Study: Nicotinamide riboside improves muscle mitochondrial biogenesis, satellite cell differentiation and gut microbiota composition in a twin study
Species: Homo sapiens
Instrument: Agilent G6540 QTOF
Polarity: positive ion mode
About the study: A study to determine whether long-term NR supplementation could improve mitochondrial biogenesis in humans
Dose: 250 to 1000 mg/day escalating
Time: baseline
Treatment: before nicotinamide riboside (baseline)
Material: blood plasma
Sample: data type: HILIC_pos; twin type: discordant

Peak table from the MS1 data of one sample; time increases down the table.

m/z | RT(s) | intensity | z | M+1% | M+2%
1436.952 | 387 | 2.1e3 | 1 | 112 | 84
1036.030 | 387 | 2.0e3 | - | - | -
1435.957 | 387 | 9.8e2 | - | - | -
247.092 | 387 | 8.0e2 | - | - | -
150.076 | 387 | 7.4e2 | - | - | -
1381.036 | 387 | 6.0e2 | - | - | -
1232.513 | 387 | 5.3e2 | - | - | -
1057.014 | 387 | 4.5e2 | - | - | -
1422.489 | 387 | 4.3e2 | - | - | -
875.520 | 387 | 4.0e2 | - | - | -
1060.509 | 387 | 4.0e2 | - | - | -
1383.034 | 387 | 2.1e3 | 1 | 114 | 92
690.023 | 387 | 1.5e3 | - | - | -
787.950 | 387 | 8.1e2 | - | - | -
703.517 | 387 | 7.0e2 | - | - | -
1075.983 | 387 | 6.8e2 | 1 | 68 | -
331.052 | 387 | 5.7e2 | - | - | -
1064.991 | 387 | 4.7e2 | 2 | 83 | -
141.066 | 387 | 4.5e2 | - | - | -
1076.478 | 387 | 4.0e2 | 2 | 115 | -
182.985 | 387 | 3.8e2 | - | - | -
1091.947 | 388 | 1.3e3 | 1 | 87 | 47
132.067 | 388 | 1.2e3 | - | - | -
344.014 | 388 | 1.1e3 | - | - | -
1434.959 | 388 | 6.5e2 | - | - | -
152.117 | 388 | 5.4e2 | - | - | -
1406.519 | 388 | 5.1e2 | - | - | -
488.944 | 388 | 4.6e2 | - | - | -
141.958 | 388 | 3.8e2 | - | - | -
1406.019 | 388 | 1.1e3 | - | - | -
1439.966 | 388 | 1.0e3 | 1 | 42 | -
1382.034 | 388 | 1.0e3 | - | - | -
157.061 | 388 | 7.2e2 | - | - | -
876.014 | 388 | 6.5e2 | - | - | -
1432.964 | 388 | 6.1e2 | - | - | -
1089.951 | 388 | 5.8e2 | 1 | 97 | -
363.310 | 388 | 4.9e2 | - | - | -
497.427 | 388 | 4.2e2 | - | - | -
1460.938 | 388 | 4.1e2 | - | - | -
114.055 | 389 | 1.0e3 | - | - | -
311.124 | 389 | 6.6e2 | - | - | -
382.992 | 389 | 6.4e2 | - | - | -
303.027 | 389 | 6.0e2 | - | - | -
704.012 | 389 | 4.8e2 | - | - | -
1048.521 | 389 | 4.2e2 | - | - | -
1412.000 | 389 | 4.1e2 | - | - | -
302.020 | 390 | 7.4e2 | - | - | -
125.070 | 390 | 6.4e2 | - | - | -
712.003 | 390 | 5.5e2 | - | - | -
644.494 | 390 | 4.0e2 | - | - | -
1061.017 | 390 | 2.4e3 | - | - | -
1059.008 | 390 | 1.4e3 | - | - | -
232.015 | 390 | 8.5e2 | - | - | -
146.081 | 390 | 5.7e2 | - | - | -
730.975 | 390 | 5.3e2 | - | - | -
266.222 | 390 | 4.8e2 | - | - | -
1427.991 | 390 | 4.5e2 | - | - | -
198.161 | 390 | 4.0e2 | - | - | -
891.983 | 390 | 3.9e2 | - | - | -
1060.010 | 391 | 2.2e3 | - | - | -
716.010 | 391 | 9.6e2 | - | - | -
1081.991 | 391 | 7.1e2 | - | - | -
1058.011 | 391 | 6.9e2 | - | - | -
453.395 | 391 | 6.0e2 | - | - | -
1080.984 | 391 | 5.2e2 | - | - | -
876.518 | 391 | 4.9e2 | - | - | -
789.996 | 391 | 4.8e2 | - | - | -
333.299 | 391 | 4.6e2 | - | - | -
487.946 | 392 | 1.1e3 | - | - | -
1428.002 | 392 | 5.1e2 | - | - | -
171.149 | 392 | 4.7e2 | - | - | -
494.069 | 392 | 1.4e3 | - | - | -
132.075 | 392 | 6.6e2 | - | - | -
729.969 | 392 | 5.2e2 | - | - | -
203.064 | 392 | 4.6e2 | - | - | -
174.123 | 392 | 4.1e2 | - | - | -
868.119 | 393 | 1.8e3 | - | - | -
113.070 | 393 | 1.8e3 | - | - | -
867.115 | 393 | 1.7e3 | - | - | -
493.062 | 393 | 1.4e3 | - | - | -
544.094 | 393 | 1.3e3 | - | - | -
70.064 | 393 | 1.3e3 | - | - | -
157.132 | 393 | 6.8e2 | - | - | -
158.092 | 393 | 6.2e2 | - | - | -
272.233 | 393 | 3.9e2 | - | - | -
521.104 | 393 | 1.8e3 | - | - | -
264.119 | 393 | 1.6e3 | - | - | -
198.085 | 393 | 1.5e3 | - | - | -
133.096 | 393 | 9.7e2 | - | - | -
736.990 | 393 | 9.7e2 | - | - | -
116.070 | 393 | 8.7e2 | - | - | -
115.086 | 393 | 5.3e2 | - | - | -
566.079 | 393 | 5.1e2 | - | - | -
219.098 | 394 | 1.4e3 | - | - | -
468.089 | 394 | 7.1e2 | - | - | -
1113.933 | 394 | 5.4e2 | - | - | -
210.161 | 394 | 4.8e2 | - | - | -
164.091 | 395 | 2.4e3 | - | - | -
735.982 | 395 | 7.7e2 | - | - | -
786.949 | 395 | 5.9e2 | - | - | -
809.929 | 395 | 5.8e2 | - | - | -
381.986 | 395 | 8.8e2 | - | - | -
389.972 | 395 | 7.1e2 | - | - | -
133.060 | 395 | 6.2e2 | - | - | -
786.961 | 395 | 5.1e2 | - | - | -
212.143 | 396 | 7.7e2 | - | - | -
365.107 | 396 | 7.5e2 | - | - | -
428.337 | 396 | 6.9e2 | - | - | -
383.980 | 396 | 4.0e2 | - | - | -
182.962 | 396 | 4.0e2 | - | - | -
367.991 | 396 | 1.8e3 | - | - | -
156.113 | 396 | 4.4e2 | - | - | -
689.131 | 396 | 4.4e2 | - | - | -
737.992 | 396 | 4.1e2 | - | - | -
390.979 | 397 | 9.8e2 | - | - | -
322.288 | 397 | 5.0e2 | - | - | -
239.150 | 397 | 5.0e2 | - | - | -
788.962 | 397 | 4.2e2 | - | - | -
237.230 | 398 | 5.8e2 | - | - | -
228.196 | 398 | 2.2e3 | - | - | -
143.118 | 398 | 7.1e2 | - | - | -
1070.997 | 398 | 5.6e2 | 1 | 67 | -
707.489 | 398 | 5.3e2 | - | - | -
453.397 | 399 | 5.3e2 | - | - | -
251.184 | 399 | 5.1e2 | - | - | -
385.350 | 399 | 4.6e2 | - | - | -
398.376 | 399 | 4.3e2 | - | - | -
571.462 | 399 | 4.2e2 | - | - | -
384.402 | 399 | 3.8e2 | - | - | -
123.085 | 399 | 1.2e3 | - | - | -
370.002 | 399 | 7.1e2 | - | - | -
565.565 | 399 | 5.9e2 | - | - | -
111.092 | 399 | 4.4e2 | - | - | -
351.328 | 399 | 4.1e2 | - | - | -
155.082 | 400 | 5.4e2 | - | - | -
729.980 | 400 | 5.3e2 | - | - | -
157.059 | 400 | 4.6e2 | - | - | -
1069.984 | 400 | 4.1e2 | - | - | -
317.057 | 401 | 7.8e2 | - | - | -
747.963 | 401 | 7.5e2 | - | - | -
1070.985 | 401 | 6.4e2 | - | - | -
675.673 | 401 | 5.0e2 | - | - | -
727.983 | 401 | 4.5e2 | - | - | -
378.322 | 401 | 4.0e2 | - | - | -
212.173 | 401 | 3.9e2 | - | - | -
748.962 | 401 | 6.3e2 | - | - | -
150.112 | 401 | 5.3e2 | - | - | -
742.001 | 401 | 4.0e2 | - | - | -
394.165 | 402 | 8.7e2 | - | - | -
750.965 | 402 | 5.5e2 | - | - | -
180.084 | 402 | 4.1e2 | - | - | -
724.980 | 403 | 1.3e3 | 1 | 66 | -
746.962 | 403 | 1.0e3 | - | - | -
336.321 | 403 | 7.0e2 | - | - | -
363.311 | 403 | 5.1e2 | - | - | -
162.112 | 403 | 5.0e2 | - | - | -
743.003 | 403 | 4.4e2 | - | - | -
740.999 | 403 | 6.8e2 | - | - | -
123.054 | 403 | 5.9e2 | - | - | -
237.233 | 403 | 5.8e2 | - | - | -
395.170 | 403 | 4.3e2 | - | - | -
421.998 | 404 | 8.7e2 | - | - | -
208.134 | 404 | 6.6e2 | - | - | -
728.981 | 404 | 6.2e2 | - | - | -
563.090 | 404 | 5.5e2 | - | - | -
745.950 | 404 | 5.1e2 | - | - | -
189.087 | 404 | 6.9e2 | - | - | -
423.998 | 404 | 6.7e2 | - | - | -
1072.981 | 404 | 4.5e2 | 1 | 85 | -
272.232 | 404 | 4.1e2 | - | - | -
400.976 | 405 | 6.6e2 | - | - | -
312.363 | 405 | 6.3e2 | - | - | -
476.949 | 405 | 4.7e2 | - | - | -
768.944 | 405 | 4.7e2 | - | - | -
419.998 | 406 | 1.8e3 | 1 | 37 | -
244.192 | 406 | 1.0e3 | - | - | -
384.347 | 406 | 9.7e2 | - | - | -
425.364 | 406 | 6.7e2 | - | - | -
226.182 | 406 | 5.3e2 | - | - | -
408.368 | 406 | 1.3e3 | - | - | -
424.976 | 406 | 7.7e2 | - | - | -
439.380 | 406 | 6.2e2 | - | - | -
227.175 | 407 | 7.4e2 | - | - | -
223.989 | 407 | 5.0e2 | - | - | -
157.133 | 407 | 5.8e2 | - | - | -
384.400 | 407 | 5.6e2 | - | - | -
398.978 | 408 | 8.9e2 | - | - | -
370.001 | 408 | 6.0e2 | - | - | -
172.956 | 408 | 5.2e2 | - | - | -
112.039 | 408 | 4.0e2 | - | - | -
288.290 | 409 | 1.3e3 | - | - | -
726.981 | 409 | 6.5e2 | - | - | -
199.130 | 409 | 5.7e2 | - | - | -
212.145 | 409 | 5.4e2 | - | - | -
382.987 | 409 | 4.7e2 | - | - | -
745.958 | 409 | 4.6e2 | - | - | -
229.198 | 409 | 4.9e2 | - | - | -
420.960 | 409 | 4.8e2 | - | - | -
237.231 | 410 | 5.6e2 | - | - | -
251.185 | 410 | 4.3e2 | - | - | -
137.071 | 410 | 3.9e2 | - | - | -
219.098 | 410 | 1.5e3 | - | - | -
205.083 | 410 | 8.3e2 | - | - | -
276.196 | 410 | 7.8e2 | - | - | -
168.123 | 410 | 7.8e2 | - | - | -
146.081 | 410 | 6.3e2 | - | - | -
395.998 | 411 | 5.5e2 | - | - | -
285.297 | 412 | 4.7e2 | - | - | -
497.423 | 412 | 4.7e2 | - | - | -
317.054 | 412 | 4.3e2 | - | - | -
243.208 | 412 | 4.1e2 | - | - | -
537.535 | 412 | 8.7e2 | - | - | -
378.972 | 412 | 4.1e2 | - | - | -
308.091 | 413 | 5.6e2 | - | - | -
453.397 | 413 | 5.4e2 | - | - | -
243.289 | 413 | 4.7e2 | - | - | -
193.144 | 413 | 4.3e2 | - | - | -
468.965 | 414 | 1.1e3 | - | - | -
485.992 | 414 | 8.9e2 | 1 | 48 | 37
149.023 | 414 | 6.6e2 | - | - | -
490.947 | 414 | 6.4e2 | - | - | -
333.298 | 414 | 5.2e2 | - | - | -
377.325 | 414 | 4.9e2 | - | - | -
470.970 | 414 | 4.5e2 | - | - | -
158.963 | 414 | 4.2e2 | - | - | -
316.324 | 414 | 3.9e2 | - | - | -
182.985 | 415 | 6.3e2 | - | - | -
166.123 | 415 | 4.7e2 | - | - | -
136.112 | 415 | 9.2e2 | - | - | -
134.045 | 416 | 7.1e2 | - | - | -
103.050 | 416 | 5.7e2 | - | - | -
469.966 | 416 | 5.2e2 | - | - | -
143.118 | 417 | 5.2e2 | - | - | -
348.017 | 417 | 5.1e2 | - | - | -
311.313 | 417 | 4.8e2 | - | - | -
272.234 | 417 | 4.6e2 | - | - | -
242.220 | 417 | 4.0e2 | - | - | -
239.149 | 417 | 5.2e2 | - | - | -
226.180 | 417 | 5.2e2 | - | - | -
425.364 | 417 | 4.3e2 | - | - | -
380.336 | 418 | 1.1e3 | - | - | -
165.112 | 418 | 6.7e2 | - | - | -
325.199 | 418 | 4.9e2 | - | - | -
428.383 | 418 | 4.6e2 | - | - | -
536.041 | 418 | 4.2e2 | - | - | -
213.194 | 418 | 4.0e2 | - | - | -
502.085 | 418 | 1.4e3 | 1 | 31 | -
200.041 | 418 | 1.1e3 | - | - | -
365.067 | 418 | 9.6e2 | - | - | -
524.068 | 418 | 9.4e2 | - | - | -
556.023 | 418 | 7.9e2 | - | - | -
364.341 | 418 | 6.1e2 | - | - | -
184.143 | 418 | 4.4e2 | - | - | -
644.493 | 418 | 4.0e2 | - | - | -
373.068 | 419 | 8.2e2 | - | - | -
501.078 | 419 | 7.5e2 | - | - | -
689.110 | 419 | 7.0e2 | - | - | -
387.049 | 419 | 5.0e2 | - | - | -
142.097 | 419 | 4.9e2 | - | - | -
409.369 | 419 | 4.4e2 | - | - | -
203.065 | 420 | 5.7e2 | - | - | -
157.133 | 420 | 4.7e2 | - | - | -
237.233 | 420 | 4.1e2 | - | - | -
711.085 | 420 | 4.0e2 | - | - | -
225.130 | 420 | 6.3e2 | - | - | -
111.055 | 420 | 5.0e2 | - | - | -
217.997 | 420 | 4.3e2 | - | - | -
199.133 | 421 | 6.4e2 | - | - | -
251.182 | 421 | 4.0e2 | - | - | -
540.445 | 422 | 8.8e2 | - | - | -
229.194 | 422 | 6.4e2 | - | - | -
227.176 | 422 | 6.3e2 | - | - | -
147.076 | 423 | 6.5e2 | - | - | -
316.321 | 423 | 4.9e2 | - | - | -
378.325 | 423 | 4.1e2 | - | - | -
172.957 | 423 | 3.9e2 | - | - | -
212.144 | 424 | 6.0e2 | - | - | -
377.326 | 425 | 6.4e2 | - | - | -
266.222 | 425 | 5.2e2 | - | - | -
312.361 | 425 | 5.0e2 | - | - | -
182.985 | 425 | 9.1e2 | - | - | -
437.343 | 425 | 5.3e2 | - | - | -
165.112 | 425 | 5.2e2 | - | - | -
239.149 | 425 | 5.1e2 | - | - | -
348.020 | 425 | 4.4e2 | - | - | -
122.054 | 426 | 9.4e2 | - | - | -
181.171 | 426 | 4.0e2 | - | - | -
186.980 | 427 | 6.0e2 | - | - | -
243.289 | 427 | 5.2e2 | - | - | -
223.991 | 427 | 4.3e2 | - | - | -
541.451 | 427 | 4.0e2 | - | - | -
184.985 | 428 | 9.2e2 | - | - | -
553.085 | 428 | 5.8e2 | - | - | -
116.071 | 429 | 1.7e3 | - | - | -
130.098 | 429 | 1.5e3 | - | - | -
212.142 | 429 | 6.4e2 | - | - | -
521.126 | 429 | 6.3e2 | - | - | -
158.091 | 429 | 6.3e2 | - | - | -
707.491 | 429 | 5.8e2 | - | - | -
275.044 | 429 | 6.7e2 | - | - | -
358.367 | 429 | 3.9e2 | - | - | -
157.133 | 430 | 4.2e2 | - | - | -
112.039 | 430 | 4.2e2 | - | - | -
172.955 | 431 | 5.2e2 | - | - | -
174.955 | 431 | 4.2e2 | - | - | -
227.154 | 431 | 4.5e2 | - | - | -
312.323 | 432 | 4.0e2 | - | - | -
226.157 | 432 | 4.6e2 | - | - | -
308.295 | 433 | 5.8e2 | - | - | -
227.176 | 433 | 5.2e2 | - | - | -
284.295 | 434 | 1.1e3 | - | - | -
416.146 | 434 | 4.8e2 | - | - | -
368.999 | 434 | 8.7e2 | - | - | -
708.506 | 434 | 6.1e2 | - | - | -
64.016 | 435 | 1.1e3 | - | - | -
145.075 | 435 | 4.4e2 | - | - | -
571.460 | 435 | 4.2e2 | - | - | -
199.129 | 436 | 7.9e2 | - | - | -
229.198 | 436 | 5.8e2 | - | - | -
114.055 | 436 | 5.3e2 | - | - | -
469.392 | 436 | 4.2e2 | - | - | -
310.311 | 436 | 1.5e3 | - | - | -
210.159 | 436 | 4.2e2 | - | - | -
213.195 | 436 | 3.9e2 | - | - | -
195.186 | 437 | 5.4e2 | - | - | -
199.133 | 437 | 5.3e2 | - | - | -
129.102 | 437 | 1.4e3 | - | - | -
237.231 | 437 | 6.0e2 | - | - | -
347.136 | 438 | 1.4e3 | - | - | -
493.124 | 438 | 1.1e3 | - | - | -
540.272 | 438 | 9.2e2 | - | - | -
515.103 | 438 | 8.6e2 | - | - | -
191.077 | 438 | 6.6e2 | - | - | -
514.096 | 438 | 6.3e2 | - | - | -
537.085 | 438 | 4.2e2 | - | - | -
157.170 | 438 | 4.1e2 | - | - | -
255.155 | 439 | 9.5e2 | - | - | -
143.118 | 439 | 6.6e2 | - | - | -
492.114 | 439 | 4.9e2 | - | - | -
198.159 | 439 | 4.0e2 | - | - | -
203.064 | 439 | 6.4e2 | - | - | -
139.050 | 439 | 4.9e2 | - | - | -
413.266 | 440 | 5.2e2 | - | - | -
336.323 | 440 | 5.3e2 | - | - | -
600.467 | 440 | 4.7e2 | - | - | -
70.065 | 441 | 1.2e3 | - | - | -
540.446 | 441 | 6.9e2 | - | - | -
227.173 | 442 | 5.9e2 | - | - | -
316.321 | 442 | 4.9e2 | - | - | -
367.991 | 442 | 4.5e2 | - | - | -
184.985 | 442 | 4.2e2 | - | - | -
435.322 | 443 | 7.9e2 | - | - | -
428.336 | 443 | 6.4e2 | - | - | -
195.184 | 443 | 5.6e2 | - | - | -
437.346 | 443 | 4.7e2 | - | - | -
285.299 | 443 | 4.6e2 | - | - | -
111.091 | 443 | 4.0e2 | - | - | -
350.326 | 443 | 1.0e3 | - | - | -
279.160 | 443 | 4.3e2 | - | - | -
346.010 | 445 | 9.9e2 | - | - | -
378.322 | 445 | 5.4e2 | - | - | -
125.986 | 446 | 5.7e2 | - | - | -
483.408 | 447 | 7.5e2 | - | - | -
227.177 | 447 | 7.4e2 | - | - | -
166.121 | 447 | 4.4e2 | - | - | -
527.157 | 447 | 1.7e3 | - | - | -
167.013 | 447 | 7.9e2 | - | - | -
226.161 | 447 | 4.1e2 | - | - | -
556.442 | 448 | 7.2e2 | - | - | -
468.391 | 448 | 1.1e3 | - | - | -
152.118 | 448 | 6.8e2 | - | - | -
223.989 | 448 | 4.6e2 | - | - | -
147.076 | 449 | 5.2e2 | - | - | -
395.358 | 449 | 5.1e2 | - | - | -
147.055 | 449 | 4.1e2 | - | - | -
584.472 | 450 | 6.7e2 | - | - | -
675.677 | 450 | 5.2e2 | - | - | -
185.127 | 450 | 4.0e2 | - | - | -
172.956 | 450 | 3.8e2 | - | - | -
141.959 | 452 | 6.5e2 | - | - | -
145.985 | 452 | 5.8e2 | - | - | -
376.992 | 453 | 1.0e3 | - | - | -
111.056 | 453 | 4.5e2 | - | - | -
359.010 | 453 | 1.3e3 | - | - | -
227.174 | 453 | 7.6e2 | - | - | -
390.987 | 453 | 5.9e2 | - | - | -
198.159 | 453 | 4.6e2 | - | - | -
571.461 | 453 | 4.5e2 | - | - | -
512.411 | 454 | 6.2e2 | 1 | 47 | -
226.179 | 454 | 4.7e2 | - | - | -
265.016 | 455 | 7.5e2 | - | - | -
212.144 | 455 | 7.0e2 | - | - | -
377.325 | 455 | 5.8e2 | - | - | -
210.161 | 455 | 4.5e2 | - | - | -
152.037 | 456 | 1.6e3 | - | - | -
239.016 | 456 | 1.3e3 | - | - | -
110.009 | 456 | 2.3e3 | - | - | -
153.033 | 456 | 9.9e2 | - | - | -
223.990 | 456 | 8.7e2 | - | - | -
285.971 | 456 | 7.3e2 | - | - | -
